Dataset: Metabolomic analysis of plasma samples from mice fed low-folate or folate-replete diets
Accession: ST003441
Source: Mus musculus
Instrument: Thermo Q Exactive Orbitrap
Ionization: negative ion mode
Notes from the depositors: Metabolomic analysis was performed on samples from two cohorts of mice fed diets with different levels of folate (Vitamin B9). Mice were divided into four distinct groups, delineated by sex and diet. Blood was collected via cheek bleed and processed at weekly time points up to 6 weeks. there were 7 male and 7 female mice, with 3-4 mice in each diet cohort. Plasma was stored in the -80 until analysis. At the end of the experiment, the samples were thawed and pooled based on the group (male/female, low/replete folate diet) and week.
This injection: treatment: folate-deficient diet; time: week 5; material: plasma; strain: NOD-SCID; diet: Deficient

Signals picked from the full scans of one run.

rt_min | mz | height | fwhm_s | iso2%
9.99 | 185.057 | 1.6e5 | 12 | -
9.99 | 236.063 | 1.5e5 | 14 | -
9.99 | 156.031 | 9.1e4 | 12 | -
9.99 | 312.732 | 3.9e4 | 56 | -
9.99 | 140.036 | 3.6e4 | 47 | -
9.99 | 328.059 | 3.6e4 | 26 | -
10.01 | 300.050 | 2.9e5 | 11 | -
10.01 | 267.073 | 7.4e4 | 15 | -
10.01 | 203.068 | 7.0e4 | 11 | -
10.01 | 307.081 | 5.7e4 | 35 | -
10.01 | 239.116 | 5.1e4 | 9 | -
10.01 | 131.047 | 4.9e4 | 25 | -
10.01 | 141.020 | 4.2e4 | 15 | -
10.01 | 214.069 | 4.1e4 | 12 | -
10.01 | 244.131 | 4.0e4 | 6 | -
10.01 | 242.115 | 3.6e4 | 11 | -
10.03 | 357.140 | 7.6e4 | 7 | -
10.03 | 265.149 | 7.3e4 | 60 | -
10.03 | 379.122 | 5.7e4 | 7 | -
10.03 | 155.036 | 4.5e4 | 11 | -
10.03 | 302.036 | 4.5e4 | 16 | -
10.03 | 272.884 | 3.5e4 | 44 | -
10.05 | 218.068 | 6.3e4 | 16 | -
10.05 | 312.091 | 3.6e4 | 8 | -
10.07 | 142.051 | 2.4e5 | 12 | -
10.07 | 182.044 | 2.2e5 | 9 | -
10.07 | 334.119 | 1.5e5 | 8 | -
10.07 | 245.013 | 1.2e5 | 14 | -
10.07 | 329.109 | 4.9e4 | 8 | -
10.07 | 356.101 | 4.9e4 | 8 | -
10.07 | 242.997 | 3.7e4 | 11 | -
10.09 | 92.048 | 5.0e5 | 9 | -
10.09 | 133.028 | 1.8e5 | 11 | -
10.09 | 161.065 | 1.6e5 | 9 | -
10.09 | 388.984 | 1.5e5 | 11 | -
10.09 | 115.004 | 1.4e5 | 15 | -
10.09 | 139.045 | 1.2e5 | 11 | -
10.09 | 111.045 | 3.5e4 | 111 | -
10.11 | 136.038 | 3.8e5 | 12 | -
10.11 | 297.071 | 2.7e5 | 7 | -
10.11 | 136.044 | 2.4e5 | 12 | -
10.11 | 119.017 | 2.4e5 | 11 | -
10.11 | 292.061 | 1.7e5 | 8 | -
10.11 | 119.030 | 1.4e5 | 9 | -
10.11 | 320.092 | 6.9e4 | 7 | -
10.11 | 251.004 | 4.8e4 | 14 | -
10.11 | 219.172 | 4.4e4 | 54 | -
10.11 | 222.037 | 4.2e4 | 12 | -
10.11 | 342.075 | 3.9e4 | 6 | -
10.11 | 272.089 | 3.5e4 | 17 | -
10.13 | 154.013 | 1.6e5 | 9 | -
10.13 | 624.149 | 8.2e4 | 19 | -
10.13 | 479.158 | 5.6e4 | 11 | -
10.13 | 260.126 | 4.0e4 | 9 | -
10.13 | 194.005 | 3.8e4 | 11 | -
10.13 | 177.021 | 3.6e4 | 8 | -
10.15 | 199.016 | 1.3e5 | 9 | -
10.15 | 311.007 | 6.6e4 | 11 | -
10.15 | 331.037 | 5.6e4 | 8 | -
10.15 | 174.997 | 5.0e4 | 11 | -
10.15 | 404.940 | 4.7e4 | 7 | -
10.15 | 383.974 | 4.4e4 | 11 | -
10.15 | 172.831 | 3.8e4 | 12 | -
10.17 | 326.962 | 1.8e5 | 9 | -
10.17 | 248.984 | 1.5e5 | 8 | -
10.17 | 212.963 | 1.0e5 | 8 | -
10.17 | 294.766 | 6.3e4 | 59 | -
10.17 | 202.036 | 4.5e4 | 11 | -
10.17 | 292.768 | 4.2e4 | 57 | -
10.17 | 194.013 | 4.1e4 | 9 | -
10.19 | 254.035 | 1.5e5 | 9 | -
10.19 | 240.001 | 5.3e4 | 12 | -
10.19 | 218.812 | 5.1e4 | 26 | -
10.19 | 168.837 | 5.0e4 | 15 | -
10.19 | 343.996 | 3.5e4 | 11 | -
10.21 | 113.025 | 2.0e5 | 31 | -
10.21 | 192.989 | 1.1e5 | 9 | -
10.21 | 78.959 | 6.2e4 | 20 | -
10.21 | 170.834 | 5.5e4 | 15 | -
10.21 | 241.095 | 5.4e4 | 12 | -
10.21 | 216.811 | 3.7e4 | 26 | -
10.21 | 356.977 | 3.5e4 | 14 | -
10.23 | 210.932 | 1.3e5 | 22 | -
10.23 | 112.017 | 5.8e4 | 11 | -
10.23 | 335.063 | 5.1e4 | 14 | -
10.23 | 290.100 | 5.1e4 | 14 | -
10.25 | 208.935 | 2.8e5 | 25 | -
10.25 | 268.087 | 1.0e5 | 12 | -
10.25 | 277.057 | 1.0e5 | 20 | -
10.25 | 278.001 | 7.7e4 | 19 | -
10.25 | 134.050 | 5.4e4 | 15 | -
10.25 | 220.808 | 4.9e4 | 17 | -
10.25 | 284.137 | 4.4e4 | 12 | -
10.25 | 316.982 | 4.0e4 | 9 | -
10.27 | 164.057 | 3.1e5 | 13 | -
10.27 | 73.030 | 2.4e5 | 22 | -
10.27 | 467.142 | 5.0e4 | 18 | -
10.29 | 233.925 | 1.1e5 | 25 | -
10.29 | 288.910 | 7.0e4 | 24 | -
10.29 | 312.061 | 4.2e4 | 11 | -
10.30 | 286.913 | 1.6e5 | 22 | -
10.30 | 363.984 | 1.1e5 | 18 | -
10.30 | 221.155 | 5.0e4 | 37 | -
10.30 | 275.102 | 3.8e4 | 9 | -
10.32 | 296.087 | 4.7e5 | 12 | -
10.32 | 190.019 | 2.9e5 | 19 | -
10.32 | 166.015 | 2.2e5 | 9 | -
10.32 | 174.955 | 1.8e5 | 28 | -
10.32 | 115.044 | 1.7e5 | 13 | -
10.32 | 155.947 | 1.5e5 | 28 | -
10.32 | 256.094 | 1.4e5 | 12 | -
10.32 | 318.069 | 1.2e5 | 12 | -
10.32 | 194.026 | 8.6e4 | 17 | -
10.32 | 377.205 | 4.9e4 | 9 | -
10.32 | 411.091 | 4.2e4 | 31 | -
10.34 | 357.105 | 2.3e5 | 11 | -
10.34 | 210.029 | 1.4e5 | 11 | -
10.34 | 122.025 | 1.3e5 | 11 | -
10.34 | 243.099 | 6.7e4 | 13 | -
10.34 | 503.163 | 5.9e4 | 17 | -
10.34 | 141.067 | 5.8e4 | 15 | -
10.34 | 103.004 | 5.3e4 | 18 | -
10.34 | 340.051 | 3.8e4 | 11 | -
10.34 | 648.203 | 3.7e4 | 15 | -
10.36 | 203.068 | 3.0e5 | 9 | -
10.36 | 185.057 | 2.6e5 | 9 | -
10.36 | 232.011 | 6.7e4 | 11 | -
10.36 | 441.962 | 4.2e4 | 18 | -
10.36 | 293.892 | 4.0e4 | 21 | -
10.36 | 296.039 | 3.9e4 | 12 | -
10.38 | 193.036 | 2.7e5 | 13 | -
10.38 | 157.015 | 1.1e5 | 22 | -
10.38 | 225.050 | 8.6e4 | 11 | -
10.38 | 201.077 | 5.0e4 | 100 | -
10.40 | 251.004 | 1.7e5 | 9 | -
10.40 | 328.982 | 9.6e4 | 11 | -
10.40 | 325.114 | 8.5e4 | 11 | -
10.40 | 234.922 | 7.1e4 | 25 | -
10.40 | 278.999 | 5.0e4 | 12 | -
10.40 | 250.008 | 3.9e4 | 9 | -
10.42 | 198.955 | 1.8e5 | 72 | -
10.42 | 222.008 | 9.3e4 | 9 | -
10.44 | 320.897 | 4.7e4 | 34 | -
10.44 | 140.966 | 4.6e4 | 30 | -
10.46 | 96.978 | 1.8e5 | 376 | -
10.46 | 310.903 | 1.1e5 | 25 | -
10.46 | 156.944 | 1.1e5 | 27 | -
10.46 | 298.914 | 9.0e4 | 37 | -
10.46 | 134.973 | 8.8e4 | 32 | -
10.46 | 260.024 | 7.4e4 | 12 | -
10.46 | 188.940 | 7.1e4 | 34 | -
10.46 | 335.903 | 5.8e4 | 32 | -
10.46 | 258.039 | 4.4e4 | 9 | -
10.46 | 222.916 | 3.7e4 | 30 | -
10.46 | 77.970 | 3.7e4 | 51 | -
10.48 | 173.958 | 3.1e5 | 27 | -
10.48 | 148.034 | 2.3e5 | 17 | -
10.48 | 336.899 | 2.0e5 | 38 | -
10.48 | 292.892 | 2.0e5 | 25 | -
10.48 | 194.940 | 1.2e5 | 35 | -
10.48 | 228.932 | 8.6e4 | 30 | -
10.48 | 280.904 | 6.5e4 | 33 | -
10.48 | 204.914 | 6.0e4 | 28 | -
10.48 | 156.956 | 5.5e4 | 28 | -
10.48 | 140.979 | 4.9e4 | 39 | -
10.48 | 396.867 | 3.9e4 | 39 | -
10.50 | 258.922 | 2.4e5 | 47 | -
10.50 | 162.961 | 1.4e5 | 31 | -
10.50 | 122.968 | 8.6e4 | 40 | -
10.50 | 358.881 | 7.5e4 | 32 | -
10.50 | 460.974 | 3.6e4 | 15 | -
10.52 | 284.975 | 7.0e4 | 14 | -
10.52 | 206.047 | 6.7e4 | 37 | -
10.52 | 468.960 | 5.6e4 | 18 | -
10.52 | 197.959 | 5.1e4 | 34 | -
10.52 | 130.999 | 3.8e4 | 20 | -
10.52 | 134.961 | 3.7e4 | 33 | -
10.54 | 390.982 | 2.6e5 | 18 | -
10.54 | 253.051 | 1.7e5 | 11 | -
10.54 | 442.963 | 1.5e5 | 13 | -
10.54 | 83.014 | 9.5e4 | 22 | -
10.54 | 276.932 | 9.3e4 | 38 | -
10.54 | 389.986 | 7.4e4 | 15 | -
10.54 | 372.972 | 6.1e4 | 27 | -
10.54 | 188.987 | 5.3e4 | 14 | -
10.54 | 408.993 | 5.0e4 | 14 | -
10.54 | 520.941 | 3.9e4 | 9 | -
10.56 | 209.031 | 3.7e5 | 15 | -
10.56 | 111.009 | 3.6e5 | 17 | -
10.56 | 231.052 | 1.0e5 | 9 | -
10.56 | 364.986 | 7.2e4 | 13 | -
10.56 | 180.959 | 4.8e4 | 24 | -
10.56 | 313.005 | 4.7e4 | 18 | -
10.56 | 259.921 | 4.7e4 | 25 | -
10.56 | 328.926 | 4.4e4 | 45 | -
10.58 | 205.833 | 3.0e5 | 109 | -
10.58 | 99.009 | 2.5e5 | 24 | -
10.58 | 207.831 | 1.2e5 | 75 | -
10.58 | 152.981 | 7.5e4 | 17 | -
10.58 | 294.994 | 6.1e4 | 20 | -
